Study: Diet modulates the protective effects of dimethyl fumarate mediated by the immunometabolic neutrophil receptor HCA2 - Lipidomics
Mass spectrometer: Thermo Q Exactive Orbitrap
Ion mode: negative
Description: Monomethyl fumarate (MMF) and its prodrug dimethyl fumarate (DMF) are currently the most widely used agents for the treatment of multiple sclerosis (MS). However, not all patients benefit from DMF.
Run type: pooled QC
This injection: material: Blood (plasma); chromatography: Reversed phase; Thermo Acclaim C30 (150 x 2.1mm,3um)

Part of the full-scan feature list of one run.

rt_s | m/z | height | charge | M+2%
430 | 1027.456 | 7.6e4 | - | -
430 | 1514.087 | 7.5e4 | - | -
430 | 895.541 | 7.1e4 | - | -
430 | 1446.098 | 7.0e4 | - | -
430 | 759.566 | 6.3e4 | - | -
430 | 843.504 | 5.6e4 | - | -
430 | 1099.501 | 4.9e4 | - | -
430 | 914.470 | 4.7e4 | - | -
432 | 688.492 | 4.4e5 | 1 | 9
432 | 884.488 | 1.2e5 | 1 | -
432 | 844.514 | 9.3e4 | 1 | -
432 | 803.509 | 5.9e4 | - | -
432 | 919.550 | 3.1e4 | - | -
434 | 1167.701 | 4.0e5 | 1 | 24
434 | 1474.826 | 3.1e5 | 1 | 36
434 | 794.497 | 1.7e5 | 1 | 26
434 | 816.500 | 1.5e5 | - | -
434 | 1221.461 | 1.1e5 | - | -
434 | 645.510 | 9.5e4 | 1 | -
434 | 1020.463 | 8.1e4 | - | -
434 | 1542.814 | 7.9e4 | - | -
434 | 1303.674 | 6.3e4 | - | -
434 | 1007.472 | 5.4e4 | - | -
436 | 1151.705 | 2.7e5 | 1 | 30
436 | 1081.700 | 1.4e5 | 1 | -
436 | 1127.707 | 1.3e5 | - | -
436 | 952.476 | 9.6e4 | - | -
436 | 1219.692 | 6.4e4 | - | -
436 | 1357.437 | 6.0e4 | - | -
436 | 1088.451 | 5.0e4 | - | -
436 | 1464.786 | 4.2e4 | - | -
436 | 760.563 | 3.2e4 | - | -
437 | 738.508 | 5.1e5 | 1 | -
437 | 866.516 | 4.4e5 | 1 | 12
437 | 934.504 | 3.5e5 | 1 | 15
437 | 670.526 | 2.8e5 | 1 | 9
437 | 1002.492 | 2.5e5 | 1 | 19
437 | 716.533 | 2.2e5 | 1 | -
437 | 1070.479 | 1.9e5 | 1 | -
437 | 1138.467 | 1.5e5 | 1 | -
437 | 1206.455 | 1.3e5 | 1 | -
437 | 1396.793 | 1.3e5 | 1 | 29
437 | 1287.742 | 8.1e4 | 1 | -
437 | 1342.427 | 7.3e4 | - | -
437 | 1274.442 | 7.2e4 | 1 | -
437 | 706.503 | 5.0e4 | - | -
437 | 724.872 | 4.6e4 | - | -
437 | 924.474 | 4.3e4 | - | -
437 | 736.492 | 4.2e4 | - | -
437 | 782.494 | 3.6e4 | - | -
437 | 1128.437 | 3.5e4 | - | -
437 | 670.900 | 3.4e4 | - | -
437 | 1152.481 | 3.3e4 | - | -
437 | 792.860 | 3.1e4 | - | -
437 | 497.138 | 3.1e4 | - | -
440 | 630.477 | 1.0e5 | 1 | -
440 | 1016.507 | 3.3e4 | - | -
441 | 810.506 | 1.0e5 | 1 | -
441 | 856.516 | 5.9e4 | - | -
441 | 873.671 | 5.4e4 | 1 | -
441 | 634.445 | 4.9e4 | - | -
443 | 760.492 | 2.0e5 | 1 | -
443 | 1088.477 | 8.7e4 | - | -
443 | 918.587 | 4.2e4 | - | -
444 | 1078.522 | 4.7e5 | 1 | 24
444 | 592.434 | 4.2e5 | 1 | -
444 | 1028.507 | 3.9e5 | 1 | 22
444 | 1146.510 | 3.3e5 | 1 | 19
444 | 818.555 | 2.9e5 | 1 | 16
444 | 1214.498 | 2.1e5 | 1 | -
444 | 1282.484 | 1.6e5 | 1 | -
444 | 1350.472 | 1.1e5 | 1 | -
444 | 481.426 | 9.4e4 | - | -
444 | 952.235 | 8.5e4 | - | -
444 | 864.532 | 8.0e4 | 1 | -
444 | 951.234 | 7.7e4 | - | -
444 | 1156.464 | 7.5e4 | 1 | -
444 | 778.513 | 7.5e4 | - | -
444 | 720.444 | 7.4e4 | - | -
444 | 1068.492 | 6.8e4 | 1 | -
444 | 1136.481 | 6.8e4 | 1 | -
444 | 932.520 | 6.8e4 | 1 | -
444 | 1163.497 | 5.8e4 | - | -
444 | 959.536 | 5.7e4 | - | -
444 | 1087.474 | 5.5e4 | - | -
444 | 891.550 | 5.4e4 | - | -
444 | 656.454 | 5.4e4 | - | -
444 | 1228.511 | 5.2e4 | - | -
444 | 788.431 | 5.1e4 | - | -
444 | 1225.453 | 5.1e4 | 1 | -
444 | 1360.417 | 4.9e4 | - | -
444 | 1019.484 | 4.8e4 | - | -
444 | 956.564 | 4.6e4 | - | -
444 | 758.536 | 4.4e4 | - | -
447 | 960.519 | 4.9e5 | 1 | -
447 | 1096.493 | 2.9e5 | 1 | -
447 | 1164.481 | 2.1e5 | 1 | 35
447 | 1232.469 | 1.3e5 | 1 | -
447 | 1300.454 | 9.5e4 | - | -
447 | 1808.048 | 8.4e4 | 1 | -
